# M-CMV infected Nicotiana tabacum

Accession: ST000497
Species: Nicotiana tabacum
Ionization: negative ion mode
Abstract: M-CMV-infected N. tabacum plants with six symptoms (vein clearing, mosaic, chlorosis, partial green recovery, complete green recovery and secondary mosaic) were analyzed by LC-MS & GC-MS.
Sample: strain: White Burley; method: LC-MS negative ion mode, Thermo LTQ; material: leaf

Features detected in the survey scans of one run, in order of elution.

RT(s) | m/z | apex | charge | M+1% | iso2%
344 | 515.4 | 5.8e3 | - | - | -
344 | 353.9 | 2.0e3 | - | - | -
344 | 787.8 | 1.8e3 | - | - | -
344 | 435.5 | 1.6e3 | - | - | -
344 | 326.6 | 1.5e3 | - | - | -
344 | 267.3 | 1.0e3 | - | - | -
345 | 709.7 | 6.0e3 | - | - | -
345 | 415.5 | 4.3e3 | - | - | -
345 | 734.0 | 2.5e3 | - | - | -
345 | 942.9 | 2.1e3 | - | - | -
345 | 598.8 | 2.5e3 | - | - | -
345 | 264.3 | 2.1e3 | - | - | -
345 | 272.4 | 1.9e3 | - | - | -
345 | 715.7 | 1.8e3 | - | - | -
345 | 366.6 | 1.4e3 | - | - | -
345 | 233.3 | 5.9e3 | - | - | -
345 | 836.3 | 5.8e3 | 1 | 74 | -
345 | 369.4 | 3.4e3 | - | - | -
345 | 845.8 | 3.2e3 | - | - | -
345 | 971.6 | 1.9e3 | - | - | -
345 | 462.6 | 1.8e3 | - | - | -
345 | 920.7 | 1.6e3 | - | - | -
345 | 527.0 | 1.1e3 | - | - | -
346 | 676.7 | 7.1e3 | 1 | 56 | -
346 | 580.3 | 6.7e3 | - | - | -
346 | 837.1 | 5.2e3 | - | - | -
346 | 416.5 | 4.9e3 | - | - | -
346 | 766.5 | 4.7e3 | - | - | -
346 | 877.7 | 4.7e3 | - | - | -
346 | 443.2 | 4.5e3 | - | - | -
346 | 363.5 | 4.2e3 | - | - | -
346 | 225.2 | 3.5e3 | - | - | -
346 | 437.5 | 3.5e3 | - | - | -
346 | 383.5 | 3.5e3 | - | - | -
346 | 511.5 | 3.4e3 | - | - | -
346 | 673.0 | 3.0e3 | - | - | -
346 | 438.6 | 2.9e3 | - | - | -
346 | 967.6 | 2.9e3 | - | - | -
346 | 480.6 | 2.5e3 | - | - | -
346 | 978.5 | 2.5e3 | - | - | -
346 | 725.6 | 2.4e3 | - | - | -
346 | 700.9 | 2.3e3 | - | - | -
346 | 548.5 | 1.8e3 | - | - | -
346 | 204.3 | 1.6e3 | - | - | -
346 | 726.9 | 1.6e3 | - | - | -
346 | 695.0 | 1.6e3 | - | - | -
346 | 675.9 | 6.5e3 | - | - | -
346 | 857.2 | 5.9e3 | - | - | -
346 | 748.7 | 4.1e3 | - | - | -
346 | 935.3 | 3.6e3 | - | - | -
346 | 384.5 | 3.5e3 | - | - | -
346 | 353.5 | 3.3e3 | - | - | -
346 | 421.3 | 2.9e3 | - | - | -
346 | 434.5 | 2.9e3 | - | - | -
346 | 120.2 | 2.6e3 | - | - | -
346 | 603.4 | 2.6e3 | - | - | -
346 | 682.1 | 2.2e3 | - | - | -
346 | 754.6 | 2.1e3 | - | - | -
346 | 768.8 | 1.7e3 | - | - | -
347 | 670.8 | 3.3e3 | - | - | -
347 | 365.5 | 3.1e3 | - | - | -
347 | 425.9 | 2.6e3 | - | - | -
347 | 811.0 | 2.1e3 | - | - | -
347 | 927.5 | 1.6e3 | - | - | -
347 | 673.9 | 4.2e3 | - | - | -
347 | 387.4 | 4.0e3 | - | - | -
347 | 732.6 | 4.0e3 | - | - | -
347 | 721.6 | 3.9e3 | - | - | -
347 | 738.9 | 3.6e3 | - | - | -
347 | 797.7 | 2.7e3 | - | - | -
347 | 174.1 | 2.4e3 | - | - | -
347 | 388.3 | 2.1e3 | - | - | -
347 | 193.1 | 1.8e3 | - | - | -
347 | 232.3 | 1.4e3 | - | - | -
347 | 407.3 | 5.7e3 | - | - | -
347 | 666.7 | 5.5e3 | - | - | -
347 | 847.6 | 4.8e3 | 1 | 76 | -
347 | 350.4 | 4.7e3 | - | - | -
347 | 424.5 | 2.7e3 | - | - | -
347 | 738.5 | 2.1e3 | - | - | -
347 | 699.6 | 2.0e3 | - | - | -
347 | 737.4 | 1.7e3 | - | - | -
348 | 602.3 | 6.0e3 | - | - | -
348 | 668.7 | 5.5e3 | - | - | -
348 | 679.5 | 4.6e3 | 1 | 68 | -
348 | 259.3 | 4.1e3 | - | - | -
348 | 601.3 | 3.9e3 | - | - | -
348 | 856.8 | 3.8e3 | - | - | -
348 | 495.3 | 3.2e3 | - | - | -
348 | 905.7 | 3.0e3 | - | - | -
348 | 426.6 | 2.5e3 | - | - | -
348 | 657.1 | 2.4e3 | - | - | -
348 | 994.0 | 2.3e3 | - | - | -
348 | 753.9 | 2.0e3 | - | - | -
348 | 609.7 | 1.6e3 | - | - | -
348 | 539.4 | 1.4e3 | - | - | -
348 | 898.8 | 1.3e3 | - | - | -
348 | 842.3 | 6.6e3 | - | - | -
348 | 681.6 | 4.8e3 | - | - | -
348 | 563.7 | 4.7e3 | 1 | 26 | -
348 | 843.8 | 4.4e3 | 1 | 79 | -
348 | 352.0 | 4.4e3 | - | - | -
348 | 381.2 | 4.3e3 | - | - | -
348 | 794.8 | 3.7e3 | - | - | -
348 | 367.3 | 3.7e3 | - | - | -
348 | 858.7 | 3.6e3 | 1 | 74 | -
348 | 505.6 | 3.6e3 | - | - | -
348 | 801.4 | 3.1e3 | - | - | -
348 | 553.5 | 3.0e3 | - | - | -
348 | 371.5 | 2.6e3 | - | - | -
348 | 307.4 | 2.2e3 | - | - | -
348 | 930.3 | 2.1e3 | - | - | -
348 | 527.7 | 2.0e3 | - | - | -
348 | 944.5 | 1.7e3 | - | - | -
349 | 749.6 | 4.4e3 | - | - | -
349 | 959.5 | 4.4e3 | 1 | 92 | -
349 | 911.6 | 4.0e3 | 1 | 86 | -
349 | 651.0 | 2.9e3 | - | - | -
349 | 197.3 | 2.4e3 | - | - | -
349 | 901.6 | 2.3e3 | - | - | -
349 | 516.3 | 2.3e3 | - | - | -
349 | 956.3 | 1.8e3 | - | - | -
349 | 377.3 | 1.8e3 | - | - | -
349 | 996.3 | 1.4e3 | - | - | -
349 | 231.2 | 1.4e3 | - | - | -
349 | 954.8 | 1.1e3 | - | - | -
349 | 667.5 | 5.7e3 | - | - | -
349 | 343.3 | 3.8e3 | - | - | -
349 | 655.0 | 3.5e3 | - | - | -
349 | 340.5 | 2.4e3 | - | - | -
349 | 816.8 | 2.2e3 | - | - | -
349 | 521.6 | 2.1e3 | - | - | -
349 | 631.6 | 1.3e3 | - | - | -
350 | 985.5 | 4.1e3 | - | - | -
350 | 461.6 | 3.5e3 | - | - | -
350 | 394.0 | 3.2e3 | - | - | -
350 | 751.6 | 3.0e3 | - | - | -
350 | 478.6 | 2.8e3 | - | - | -
350 | 973.1 | 2.1e3 | - | - | -
350 | 610.7 | 1.9e3 | - | - | -
350 | 392.1 | 1.9e3 | - | - | -
350 | 217.2 | 1.2e3 | - | - | -
350 | 245.3 | 9.8e2 | - | - | -
350 | 792.7 | 6.5e3 | - | - | -
350 | 689.9 | 6.3e3 | - | - | -
350 | 712.1 | 5.9e3 | - | - | -
350 | 423.5 | 4.6e3 | - | - | -
350 | 732.8 | 4.6e3 | - | - | -
350 | 349.4 | 4.2e3 | - | - | -
350 | 537.5 | 4.0e3 | - | - | -
350 | 374.5 | 3.8e3 | - | - | -
350 | 464.4 | 3.8e3 | - | - | -
350 | 734.8 | 3.5e3 | - | - | -
350 | 682.6 | 3.5e3 | - | - | -
350 | 827.8 | 3.4e3 | - | - | -
350 | 160.3 | 3.2e3 | - | - | -
350 | 116.1 | 2.8e3 | - | - | -
350 | 614.2 | 2.2e3 | - | - | -
350 | 814.4 | 2.1e3 | - | - | -
350 | 965.5 | 2.1e3 | - | - | -
350 | 154.1 | 1.9e3 | - | - | -
350 | 323.4 | 1.7e3 | - | - | -
350 | 865.2 | 1.7e3 | - | - | -
350 | 525.5 | 1.6e3 | - | - | -
350 | 508.6 | 1.4e3 | - | - | -
350 | 237.1 | 1.4e3 | - | - | -
351 | 384.5 | 6.6e3 | - | - | -
351 | 802.8 | 5.5e3 | - | - | -
351 | 420.5 | 5.2e3 | - | - | -
351 | 705.5 | 5.0e3 | - | - | -
351 | 803.9 | 4.8e3 | - | - | -
351 | 704.2 | 4.6e3 | - | - | -
351 | 788.2 | 3.7e3 | - | - | -
351 | 485.2 | 3.4e3 | - | - | -
351 | 415.1 | 3.3e3 | - | - | -
351 | 811.6 | 2.9e3 | - | - | -
351 | 781.1 | 2.7e3 | - | - | -
351 | 523.5 | 2.6e3 | - | - | -
351 | 941.8 | 2.2e3 | - | - | -
351 | 441.2 | 1.9e3 | - | - | -
351 | 982.5 | 1.8e3 | - | - | -
351 | 466.4 | 1.7e3 | - | - | -
351 | 391.3 | 1.5e3 | - | - | -
351 | 397.9 | 5.9e3 | - | - | -
351 | 690.6 | 5.5e3 | 1 | 59 | 26
351 | 369.3 | 4.4e3 | - | - | -
351 | 704.6 | 4.3e3 | - | - | -
351 | 781.6 | 2.9e3 | - | - | -
351 | 943.1 | 2.9e3 | - | - | -
351 | 786.7 | 2.5e3 | - | - | -
351 | 972.4 | 2.4e3 | - | - | -
351 | 462.7 | 2.3e3 | - | - | -
351 | 379.5 | 2.0e3 | - | - | -
351 | 587.7 | 1.9e3 | - | - | -
351 | 845.3 | 1.6e3 | - | - | -
351 | 604.7 | 1.4e3 | - | - | -
351 | 945.5 | 1.3e3 | - | - | -
351 | 688.9 | 7.1e3 | - | - | -
351 | 828.7 | 7.1e3 | - | - | -
351 | 431.3 | 6.5e3 | - | - | -
351 | 393.2 | 4.3e3 | - | - | -
351 | 111.1 | 4.0e3 | - | - | -
351 | 701.8 | 3.6e3 | - | - | -
351 | 935.4 | 3.0e3 | - | - | -
351 | 772.4 | 2.9e3 | - | - | -
351 | 425.5 | 2.8e3 | - | - | -
351 | 435.3 | 2.6e3 | - | - | -
351 | 411.3 | 2.6e3 | - | - | -
351 | 931.5 | 2.4e3 | - | - | -
351 | 809.2 | 2.3e3 | - | - | -
351 | 812.0 | 1.7e3 | - | - | -
351 | 619.0 | 1.5e3 | - | - | -
351 | 863.2 | 1.4e3 | - | - | -
351 | 680.9 | 1.4e3 | - | - | -
351 | 825.5 | 1.2e3 | - | - | -
351 | 263.4 | 1.1e3 | - | - | -
352 | 514.3 | 6.7e3 | - | - | -
352 | 419.7 | 5.6e3 | - | - | -
352 | 671.2 | 5.3e3 | - | - | -
352 | 420.8 | 3.3e3 | - | - | -
352 | 741.6 | 2.4e3 | - | - | -
352 | 727.6 | 2.2e3 | - | - | -
352 | 244.2 | 1.7e3 | - | - | -
352 | 879.7 | 1.5e3 | - | - | -
352 | 235.2 | 1.5e3 | - | - | -
352 | 767.0 | 3.4e3 | - | - | -
352 | 170.2 | 2.6e3 | - | - | -
352 | 783.7 | 2.0e3 | - | - | -
352 | 881.6 | 1.9e3 | - | - | -
352 | 782.6 | 1.5e3 | - | - | -
353 | 787.8 | 6.6e3 | - | - | -
353 | 407.8 | 3.1e3 | - | - | -
353 | 677.0 | 3.0e3 | - | - | -
353 | 249.3 | 2.6e3 | - | - | -
353 | 547.4 | 2.6e3 | - | - | -
353 | 421.4 | 2.5e3 | - | - | -
353 | 408.7 | 2.0e3 | - | - | -
353 | 545.6 | 2.0e3 | - | - | -
353 | 491.5 | 1.9e3 | - | - | -
353 | 509.6 | 1.9e3 | - | - | -
353 | 633.8 | 1.7e3 | - | - | -
353 | 326.5 | 1.6e3 | - | - | -
353 | 855.6 | 6.1e3 | 1 | 56 | -
353 | 829.3 | 2.9e3 | - | - | -
353 | 849.7 | 2.8e3 | - | - | -
353 | 464.4 | 2.4e3 | - | - | -
353 | 270.5 | 2.2e3 | - | - | -
353 | 193.1 | 2.0e3 | - | - | -
353 | 864.7 | 1.7e3 | - | - | -
353 | 492.6 | 1.3e3 | - | - | -
354 | 392.8 | 5.9e3 | - | - | -
354 | 465.6 | 5.0e3 | - | - | -
354 | 596.5 | 4.8e3 | - | - | -
354 | 507.1 | 4.8e3 | - | - | -
354 | 765.7 | 4.3e3 | - | - | -
354 | 582.3 | 3.5e3 | - | - | -
354 | 464.8 | 3.0e3 | - | - | -
354 | 463.6 | 2.7e3 | - | - | -
354 | 803.5 | 2.6e3 | - | - | -
354 | 485.5 | 2.5e3 | - | - | -
354 | 772.7 | 2.4e3 | - | - | -
354 | 707.6 | 2.1e3 | - | - | -
354 | 108.0 | 1.8e3 | - | - | -
354 | 93.9 | 1.5e3 | - | - | -
354 | 209.2 | 1.3e3 | - | - | -
354 | 784.8 | 1.3e3 | - | - | -
354 | 307.4 | 1.1e3 | - | - | -
354 | 824.7 | 1.0e3 | - | - | -
354 | 928.8 | 8.7e2 | - | - | -
354 | 369.5 | 4.4e3 | - | - | -
354 | 886.7 | 3.8e3 | - | - | -
354 | 695.3 | 3.6e3 | - | - | -
354 | 650.8 | 3.1e3 | 1 | 51 | -
354 | 667.7 | 2.8e3 | - | - | -
354 | 684.8 | 2.1e3 | - | - | -
354 | 657.7 | 1.9e3 | - | - | -
354 | 371.5 | 1.8e3 | - | - | -
354 | 553.6 | 1.6e3 | - | - | -
354 | 607.4 | 1.5e3 | - | - | -
354 | 814.8 | 1.1e3 | - | - | -
354 | 611.6 | 1.1e3 | - | - | -
354 | 507.6 | 3.9e3 | - | - | -
354 | 889.2 | 2.6e3 | - | - | -
354 | 349.5 | 2.2e3 | - | - | -
354 | 806.5 | 2.0e3 | - | - | -
354 | 296.6 | 1.8e3 | - | - | -
354 | 963.8 | 1.2e3 | - | - | -
354 | 321.3 | 1.1e3 | - | - | -
354 | 579.5 | 8.9e2 | - | - | -
355 | 327.4 | 3.7e3 | - | - | -
355 | 807.8 | 3.6e3 | - | - | -
355 | 338.6 | 2.5e3 | - | - | -
355 | 820.6 | 2.4e3 | - | - | -
355 | 411.7 | 1.9e3 | - | - | -
355 | 126.1 | 1.7e3 | - | - | -
355 | 496.6 | 1.7e3 | - | - | -
355 | 850.6 | 1.7e3 | - | - | -
355 | 826.7 | 1.0e3 | - | - | -
355 | 557.2 | 5.2e3 | - | - | -
355 | 495.4 | 2.8e3 | - | - | -
355 | 788.4 | 2.7e3 | - | - | -
355 | 174.1 | 2.7e3 | - | - | -
355 | 769.5 | 2.6e3 | - | - | -
355 | 654.0 | 1.9e3 | - | - | -
355 | 233.2 | 1.1e3 | - | - | -
356 | 280.5 | 2.4e3 | - | - | -
356 | 693.6 | 2.3e3 | - | - | -
356 | 890.4 | 2.1e3 | - | - | -
356 | 554.5 | 1.9e3 | - | - | -
356 | 340.7 | 1.9e3 | - | - | -
356 | 639.1 | 1.8e3 | - | - | -
356 | 864.5 | 1.4e3 | - | - | -
356 | 539.6 | 1.3e3 | - | - | -
356 | 267.3 | 1.2e3 | - | - | -
356 | 330.2 | 3.9e3 | - | - | -
356 | 888.3 | 3.4e3 | - | - | -
356 | 512.9 | 2.1e3 | - | - | -
356 | 805.4 | 1.9e3 | - | - | -
356 | 735.7 | 1.9e3 | - | - | -
356 | 846.3 | 1.8e3 | - | - | -
356 | 529.5 | 1.8e3 | - | - | -
356 | 797.7 | 1.4e3 | - | - | -
356 | 920.6 | 1.2e3 | - | - | -
357 | 909.3 | 5.7e3 | - | - | -
357 | 150.2 | 3.4e3 | - | - | -
357 | 494.5 | 3.0e3 | - | - | -
357 | 754.3 | 2.1e3 | - | - | -
357 | 528.6 | 2.0e3 | - | - | -
357 | 286.4 | 1.9e3 | - | - | -
357 | 836.6 | 1.6e3 | - | - | -
357 | 714.8 | 1.5e3 | - | - | -
357 | 361.5 | 1.4e3 | - | - | -
357 | 823.8 | 9.9e2 | - | - | -
357 | 396.4 | 6.4e3 | - | - | -
357 | 876.7 | 5.6e3 | - | - | -
357 | 407.3 | 4.7e3 | - | - | -
357 | 819.6 | 3.6e3 | - | - | -
357 | 935.3 | 2.9e3 | - | - | -
357 | 160.2 | 2.8e3 | - | - | -
357 | 863.4 | 2.0e3 | - | - | -
357 | 860.0 | 1.9e3 | - | - | -
357 | 139.0 | 1.8e3 | - | - | -
357 | 372.5 | 1.7e3 | - | - | -
357 | 694.5 | 1.7e3 | - | - | -
357 | 955.7 | 1.5e3 | - | - | -
357 | 640.7 | 1.2e3 | - | - | -
357 | 739.5 | 1.1e3 | - | - | -
358 | 777.5 | 6.3e3 | - | - | -
358 | 493.6 | 1.7e3 | - | - | -
358 | 887.4 | 5.3e3 | 1 | 60 | -
358 | 967.4 | 5.2e3 | - | - | -
358 | 752.8 | 4.5e3 | 1 | 59 | -
358 | 250.4 | 1.9e3 | - | - | -
358 | 642.8 | 1.7e3 | - | - | -
358 | 86.1 | 1.5e3 | - | - | -
358 | 822.7 | 1.5e3 | - | - | -
358 | 782.5 | 1.3e3 | - | - | -
358 | 504.5 | 7.6e2 | - | - | -
358 | 753.2 | 5.3e3 | 1 | 51 | -
358 | 886.9 | 4.9e3 | - | - | -
358 | 98.0 | 1.9e3 | - | - | -
358 | 542.7 | 1.8e3 | - | - | -
358 | 828.9 | 1.6e3 | - | - | -
358 | 376.3 | 1.1e3 | - | - | -
358 | 244.1 | 9.5e2 | - | - | -
359 | 598.6 | 3.9e3 | - | - | -
359 | 425.5 | 3.0e3 | - | - | -
359 | 771.5 | 2.4e3 | - | - | -
359 | 154.1 | 1.5e3 | - | - | -
359 | 457.1 | 8.9e2 | - | - | -
359 | 110.1 | 8.7e2 | - | - | -
359 | 860.8 | 2.3e3 | - | - | -
359 | 801.8 | 1.5e3 | - | - | -
359 | 755.6 | 1.4e3 | - | - | -
359 | 156.1 | 1.2e3 | - | - | -
359 | 195.2 | 1.0e3 | - | - | -
360 | 596.3 | 6.7e3 | 1 | 37 | -
360 | 241.3 | 4.4e3 | - | - | -
360 | 717.0 | 3.7e3 | - | - | -
360 | 505.5 | 3.4e3 | - | - | -
360 | 582.5 | 2.3e3 | - | - | -
360 | 251.1 | 2.1e3 | - | - | -
360 | 770.7 | 2.0e3 | - | - | -
360 | 453.6 | 1.6e3 | - | - | -
360 | 945.6 | 1.6e3 | 1 | 85 | -
360 | 728.9 | 1.5e3 | - | - | -
360 | 395.5 | 6.4e3 | - | - | -
360 | 888.3 | 4.7e3 | 1 | 51 | -
360 | 862.5 | 4.1e3 | 1 | 66 | -
360 | 162.1 | 4.0e3 | - | - | -
360 | 282.7 | 3.8e3 | - | - | -
360 | 527.6 | 3.8e3 | - | - | -
360 | 315.2 | 3.6e3 | - | - | -
360 | 654.8 | 2.8e3 | - | - | -
360 | 309.3 | 2.1e3 | - | - | -
360 | 653.7 | 1.6e3 | - | - | -
360 | 677.0 | 1.3e3 | - | - | -
360 | 738.6 | 1.1e3 | - | - | -
361 | 748.4 | 6.8e3 | 1 | 30 | -
361 | 501.5 | 5.1e3 | 1 | 44 | -
